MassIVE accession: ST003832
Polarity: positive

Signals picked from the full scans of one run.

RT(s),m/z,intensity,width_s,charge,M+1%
542,205.129,5.2e5,10,-,-
545,101.071,2.5e6,9,-,-
545,170.058,9.2e5,22,-,-
545,130.010,7.4e5,12,-,-
547,84.044,1.2e7,9,-,-
547,169.058,3.0e6,12,1,5
547,130.044,1.5e6,9,-,-
547,348.070,1.1e6,19,1,11
547,130.088,7.5e5,15,-,-
547,130.042,5.2e5,19,-,-
547,293.145,5.0e5,12,-,-
548,130.055,2.2e6,19,-,-
550,101.071,3.6e6,19,-,-
550,323.094,4.4e5,25,-,-
551,130.050,3.2e8,20,1,0
551,147.076,2.9e8,19,1,6
551,131.053,1.9e7,19,1,2
551,171.076,1.3e7,19,1,9
551,664.115,6.6e6,15,1,28
551,507.126,5.3e5,12,-,-
552,84.044,1.2e7,16,1,5
552,148.073,2.2e6,18,-,-
554,130.045,2.2e6,15,-,-
554,130.054,1.9e6,20,-,-
554,147.081,1.6e6,15,-,-
555,848.132,4.6e5,13,1,30
557,130.046,1.9e6,10,-,-
557,147.030,9.1e5,16,-,-
557,332.561,5.3e5,10,-,-
557,123.055,4.6e5,20,-,-
558,116.034,2.0e6,7,1,5
558,493.110,1.1e6,13,1,19
558,114.091,4.6e5,32,-,-
560,131.118,2.7e6,22,1,7
560,141.018,1.9e6,9,-,-
561,148.080,1.0e7,12,-,-
561,104.071,1.8e6,7,-,-
561,368.082,7.8e5,17,-,-
561,74.023,5.8e5,15,-,-
563,133.061,6.7e7,13,1,5
563,87.055,4.5e6,10,1,4
563,233.076,2.9e6,15,-,-
563,379.086,8.3e5,19,1,19
563,174.040,7.4e5,19,-,-
563,134.058,6.8e5,12,-,-
563,435.019,4.8e5,20,1,29
564,423.110,5.3e6,13,1,14
564,95.013,1.0e6,12,-,-
564,394.078,6.6e5,17,-,-
564,373.037,5.4e5,18,-,-
566,237.006,7.5e5,19,-,-
567,177.039,1.6e7,18,1,7
567,361.056,1.1e7,19,1,14
567,378.083,4.9e6,19,-,-
567,141.018,2.9e6,10,1,8
567,360.060,2.6e6,18,-,-
567,131.118,2.6e6,18,-,-
567,194.066,2.4e6,18,1,8
567,129.018,1.8e6,18,-,-
567,377.087,1.3e6,19,-,-
567,192.050,1.2e6,18,1,8
567,191.066,8.9e5,13,-,-
567,743.089,7.8e5,15,1,32
567,110.057,5.6e5,7,-,-
567,333.086,5.2e5,22,1,15
567,210.061,5.1e5,18,-,-
567,430.064,4.9e5,20,-,-
568,383.038,8.6e6,15,1,13
568,199.021,3.0e6,13,-,-
568,382.042,2.0e6,18,-,-
568,276.998,1.1e6,13,-,-
568,255.016,9.2e5,18,-,-
568,551.073,6.7e5,20,-,-
568,166.071,6.4e5,18,-,-
568,380.099,5.8e5,9,-,-
568,232.042,4.4e5,20,-,-
570,106.050,1.6e7,4,1,4
570,76.039,4.4e6,4,-,-
570,224.076,3.3e6,10,1,9
570,180.087,1.7e6,12,-,-
570,399.012,9.7e5,15,1,17
570,79.043,7.4e5,7,-,-
570,375.040,7.1e5,25,1,24
570,144.066,6.4e5,9,-,-
570,190.071,6.0e5,9,-,-
570,416.067,5.9e5,25,1,29
570,83.060,5.8e5,115,-,-
571,162.076,4.8e6,13,1,7
571,88.039,1.2e6,9,-,-
571,436.089,5.8e5,7,1,24
573,308.090,7.2e6,10,1,11
573,110.057,4.3e6,9,-,-
573,216.063,2.0e6,12,-,-
573,466.099,9.2e5,7,-,-
574,250.092,4.9e5,13,-,-
576,399.144,7.4e6,13,1,15
576,508.110,1.9e6,7,1,23
577,148.060,2.5e8,16,1,6
577,84.044,1.3e7,16,1,4
577,102.055,1.1e7,10,1,4
577,154.074,4.7e6,16,-,-
577,252.107,7.4e5,10,-,-
577,368.090,6.6e5,7,-,-
579,125.000,1.4e6,7,-,-
579,136.064,9.9e5,16,-,-
580,148.014,7.5e5,13,-,-
580,86.096,5.2e5,6,-,-
582,131.034,1.2e6,16,-,-
582,149.058,1.0e6,16,-,-
582,130.046,7.3e5,23,-,-
582,148.068,6.8e5,16,-,-
583,98.984,7.9e5,9,-,-
583,148.109,6.2e5,12,-,-
585,550.205,6.1e5,10,-,-
586,184.073,5.2e8,16,1,5
586,367.139,4.5e7,15,1,10
586,102.055,8.3e6,12,-,-
586,185.071,1.7e6,13,-,-
588,242.126,8.3e5,10,-,-
589,262.050,4.9e6,40,-,-
589,118.086,2.0e6,32,-,-
589,389.121,1.6e6,16,-,-
589,134.045,1.5e6,6,-,-
589,427.105,7.5e5,18,1,20
589,161.128,7.2e5,18,-,-
589,395.160,6.3e5,24,1,20
589,222.029,6.0e5,24,-,-
589,184.047,4.4e5,6,-,-
590,206.055,3.5e6,25,1,7
596,134.045,4.7e6,9,1,5
596,139.055,8.5e5,15,-,-
596,88.039,5.2e5,12,-,-
596,414.104,4.6e5,27,-,-
599,125.000,6.0e5,12,-,-
602,173.021,7.0e5,12,-,-
605,118.086,1.9e6,4,-,-
607,166.071,2.2e7,19,1,5
607,120.066,4.5e5,62,-,-
608,428.036,3.5e6,16,1,11
611,250.092,7.7e5,13,1,9
614,131.118,1.5e6,36,1,8
614,104.107,9.6e5,52,-,-
614,245.113,8.7e5,15,1,11
614,136.062,5.1e5,54,1,9
617,138.055,6.7e5,9,1,8
619,608.089,3.9e6,15,1,20
619,204.086,1.8e6,13,1,8
619,230.066,7.5e5,18,1,11
619,630.070,7.3e5,18,1,21
619,625.114,6.0e5,13,1,16
619,265.103,6.0e5,63,-,-
619,191.066,5.3e5,19,-,-
620,293.097,2.6e6,13,1,10
622,210.061,6.2e5,18,-,-
625,276.118,5.2e5,17,1,15
626,249.045,4.6e6,14,-,-
626,231.097,9.5e5,14,1,8
626,241.031,4.9e5,14,-,-
626,251.041,4.4e5,14,-,-
631,118.086,2.7e6,297,1,6
641,263.123,7.9e6,14,1,11
644,223.075,8.0e5,12,-,-
644,203.053,7.6e5,12,1,7
652,104.107,4.8e5,38,-,-
660,136.062,1.3e6,6,-,-
660,617.947,4.8e5,24,-,-
661,618.072,4.4e5,21,-,-
664,529.971,2.2e6,16,1,26
664,617.821,4.8e5,20,2,49
664,706.224,4.4e5,26,-,-
666,508.003,1.7e7,16,1,12
666,212.095,7.9e6,80,-,-
666,570.998,2.1e6,18,1,28
667,136.062,3.5e6,7,1,6
667,737.993,2.1e6,16,1,30
668,210.061,5.6e5,12,-,-
670,226.056,6.6e6,18,1,7
670,348.070,4.3e5,24,1,12
671,584.088,1.1e6,15,1,18
671,291.129,7.2e5,13,1,12
671,213.098,5.4e5,85,-,-
673,405.009,1.2e6,16,1,10
673,422.035,7.0e5,16,1,11
674,334.076,5.8e5,13,1,14
676,442.063,1.1e6,39,1,15
683,177.051,4.7e6,13,1,6
683,134.045,3.2e6,13,1,5
683,159.040,6.1e5,13,1,6
685,199.033,2.0e6,14,1,5
686,427.095,1.4e6,15,1,13
691,305.097,6.1e6,14,1,11
691,709.790,6.0e5,42,1,11
691,710.363,4.5e5,32,-,-
692,327.079,3.0e6,14,1,12
692,277.103,2.3e6,14,1,11
692,343.053,5.4e5,14,1,11
695,231.011,3.1e6,44,1,7
697,709.933,8.4e5,41,-,-
697,710.076,8.0e5,39,-,-
697,710.219,6.2e5,42,-,-
697,447.018,5.8e5,32,1,16
698,180.087,9.6e5,64,1,9
698,162.076,7.3e5,68,-,-
703,246.985,6.1e5,44,-,-
703,252.993,4.7e5,32,1,7
703,181.008,4.6e5,29,-,-
705,293.102,1.1e6,18,1,9
705,290.098,4.9e5,18,1,11
706,340.080,3.1e6,12,1,11
717,613.158,1.6e7,15,1,26
717,619.165,1.9e6,15,1,22
717,635.141,1.3e6,17,1,23
717,307.083,8.4e5,17,2,26
721,188.176,8.7e5,26,1,9
721,262.050,5.1e5,25,1,4
731,502.002,2.2e6,17,1,10
731,484.976,2.0e6,17,1,12
731,547.972,7.6e5,17,1,26
732,341.069,6.2e5,14,1,9
732,338.065,6.0e5,14,1,12
732,506.945,4.4e5,18,1,29
749,483.992,1.5e6,20,1,12
755,133.097,5.2e5,22,1,6
769,161.129,5.3e5,19,-,-
780,306.075,1.5e6,17,1,11
791,523.998,1.5e6,20,1,11
813,130.086,8.4e5,11,1,8
814,146.165,1.1e6,30,1,6
814,147.113,7.5e5,20,1,7
817,155.127,4.5e6,20,-,-
817,137.104,1.8e6,20,-,-
834,344.058,3.9e6,14,1,12
834,665.128,6.2e5,11,1,29
834,304.066,5.8e5,15,1,13
834,360.032,5.2e5,12,1,11
836,322.076,7.3e6,15,1,13
836,366.040,4.5e5,18,1,16
844,175.119,4.8e7,26,1,6
845,185.127,2.1e7,28,-,-
845,184.124,7.6e5,29,-,-
845,176.116,6.7e5,26,1,7
850,197.101,6.1e5,22,1,9
865,171.149,6.6e5,121,-,-
916,146.165,1.4e6,93,-,-
927,171.149,6.2e5,6,-,-
941,146.165,1.5e6,76,-,-
949,171.149,6.6e5,20,-,-
978,171.149,6.1e5,56,-,-
1025,171.149,5.9e5,23,-,-
1045,165.087,2.4e6,14,-,-
1055,165.087,2.8e6,25,1,5
1056,135.077,6.1e5,31,-,-
1090,171.149,7.3e5,168,-,-
1095,146.165,2.8e6,40,1,6
1095,144.982,9.9e5,89,-,-
1095,129.138,5.3e5,37,1,9
1095,89.107,4.3e5,23,-,-
1099,128.947,1.0e6,28,-,-
1102,128.992,7.7e5,13,-,-
1105,128.946,5.1e5,19,-,-
1107,130.958,1.5e6,13,-,-
1107,128.915,8.9e5,9,-,-
1107,848.719,5.6e5,25,-,-
1108,128.959,1.8e6,32,-,-
1108,698.765,1.3e6,25,-,-
1108,234.930,6.3e5,32,-,-
1108,948.765,5.5e5,20,1,28
1108,959.756,4.7e5,22,-,-
1108,645.810,4.5e5,23,-,-
1108,561.828,4.4e5,26,-,-
1108,571.850,4.4e5,26,-,-
1110,128.957,1.4e6,25,-,-
1110,358.892,1.4e6,28,-,-
1110,236.922,1.2e6,32,-,-
1110,742.756,1.0e6,25,-,-
1110,811.802,1.0e6,20,1,17
1110,864.783,8.5e5,20,1,20
1110,643.837,7.8e5,22,-,-
1110,895.785,7.8e5,20,1,18
1110,758.819,6.9e5,22,-,-
1110,106.972,5.4e5,16,-,-
1110,667.792,4.9e5,13,-,-
1110,234.927,4.7e5,25,-,-
1110,499.827,4.7e5,25,-,-
1110,603.820,4.6e5,16,-,-
1110,979.766,4.5e5,22,-,-
1111,168.946,3.6e7,35,1,1
1111,424.864,1.1e7,28,-,-
1111,552.811,9.0e6,26,1,6
1111,486.864,7.5e6,26,1,6
1111,464.882,7.1e6,28,1,7
1111,508.847,5.3e6,26,1,7
1111,632.846,4.6e6,25,1,12
1111,592.829,4.4e6,26,1,9
1111,530.829,3.9e6,26,1,8
1111,658.773,3.9e6,26,1,8
1111,716.828,3.8e6,25,1,12
1111,592.803,3.4e6,26,1,7
1111,698.792,3.3e6,23,1,10
1111,738.811,3.1e6,23,1,11
1111,212.936,2.8e6,32,-,-
1111,800.811,2.5e6,20,1,17
1111,906.775,2.2e6,23,1,16
1111,884.793,2.0e6,19,1,15
1111,764.737,1.7e6,26,-,-
1111,782.774,1.6e6,26,-,-
1111,968.775,1.5e6,23,1,18
1111,990.758,1.4e6,23,1,25
1111,804.758,1.4e6,28,-,-
1111,928.758,1.2e6,26,1,19
1111,358.918,1.1e6,29,-,-
1111,778.828,9.6e5,22,-,-
1111,727.819,9.1e5,20,-,-
1111,780.801,8.4e5,26,-,-
1111,707.810,7.5e5,17,-,-
1111,853.793,7.4e5,16,-,-
1111,950.738,7.0e5,25,1,20
1111,605.791,6.5e5,23,-,-
1111,932.703,6.2e5,22,-,-
1111,866.760,5.5e5,23,-,-
1111,442.900,4.8e5,26,-,-
1112,128.953,2.5e8,35,1,1
1112,234.917,8.9e7,34,-,-
1112,274.910,7.2e7,31,1,3
1112,340.881,3.9e7,31,1,4
1112,380.874,2.4e7,29,1,4
1112,318.900,1.8e7,29,1,4
1112,446.846,1.7e7,28,1,5
1112,402.882,1.2e7,28,1,5
1112,296.918,9.8e6,31,1,4
1112,486.838,9.5e6,28,1,7
1112,208.938,7.3e6,32,-,-
1112,380.899,5.1e6,26,1,6
1112,654.829,5.1e6,25,1,10
1112,526.883,4.8e6,28,1,7
1112,548.865,4.6e6,23,1,7
1112,314.902,4.6e6,31,-,-
1112,676.809,3.9e6,25,1,10
1112,614.810,3.7e6,26,1,8
1112,252.928,3.7e6,32,1,3
1112,636.792,3.6e6,26,-,-
1112,822.793,2.4e6,20,1,13
1112,720.774,1.9e6,26,1,16
1112,694.846,1.8e6,23,1,9
1112,610.864,1.5e6,25,1,9
1112,354.895,1.5e6,31,-,-
1112,760.791,1.4e6,23,-,-
1112,844.773,1.2e6,20,-,-
1112,769.810,9.1e5,22,1,20
1112,833.784,6.9e5,19,1,21
1112,875.774,6.0e5,23,-,-
1112,634.819,5.3e5,25,-,-
1112,842.801,4.9e5,22,-,-
1112,917.767,4.9e5,22,-,-
1112,729.792,4.7e5,12,-,-
1112,862.810,4.3e5,19,-,-
1112,709.782,4.3e5,12,-,-
1114,570.847,5.7e6,26,-,-
1114,665.820,7.6e5,23,-,-
1114,954.684,7.5e5,26,-,-
1114,541.819,5.6e5,26,-,-
1114,937.776,5.3e5,19,-,-
1115,420.866,2.2e6,31,-,-
1115,128.949,1.4e6,26,-,-
1115,128.916,7.1e5,12,-,-
1115,718.801,6.2e5,23,-,-
1115,910.723,5.5e5,23,-,-
1115,813.774,4.8e5,17,-,-
1115,128.961,4.6e5,19,-,-
1115,926.785,4.5e5,17,-,-
1117,276.914,1.1e6,32,-,-
1117,685.828,9.5e5,22,-,-
1117,696.819,8.9e5,25,-,-
1117,749.801,8.5e5,19,-,-
1117,612.837,7.4e5,19,-,-
1117,623.828,7.4e5,20,-,-
1117,791.792,7.0e5,19,-,-
1117,581.837,6.0e5,25,-,-
1117,674.837,5.6e5,20,-,-
1117,425.867,5.1e5,28,-,-
1117,687.800,4.4e5,22,-,-
1118,235.921,2.1e6,35,-,-
1118,826.739,1.1e6,25,-,-
1118,128.915,9.0e5,19,-,-
1118,128.991,6.4e5,12,-,-
1118,601.847,5.6e5,23,-,-
1118,274.925,4.9e5,31,-,-
1124,128.946,4.5e5,10,-,-
1143,396.848,5.1e5,12,-,-
1145,250.891,2.8e6,14,1,2
1145,290.884,1.6e6,14,1,2
1145,356.855,7.5e5,12,1,4
1146,144.928,1.3e7,17,1,1
1146,184.920,1.9e6,14,1,1
1148,306.858,6.7e5,12,1,3
1150,266.865,1.4e6,14,1,2
1150,176.875,1.3e6,5,-,-
1150,162.899,1.2e6,8,-,-
1153,78.956,1.5e6,14,-,-
1153,322.831,4.8e5,15,-,-
1154,200.894,1.1e6,19,1,1
1156,160.901,1.1e7,23,1,1
1156,282.839,1.2e6,19,1,3
1159,94.930,3.1e6,11,-,-
1159,298.813,9.6e5,23,1,3
1160,216.868,8.6e5,20,-,-
1160,96.928,4.9e5,23,-,-
1163,176.875,7.6e6,19,1,1
1163,94.930,2.9e6,14,-,-
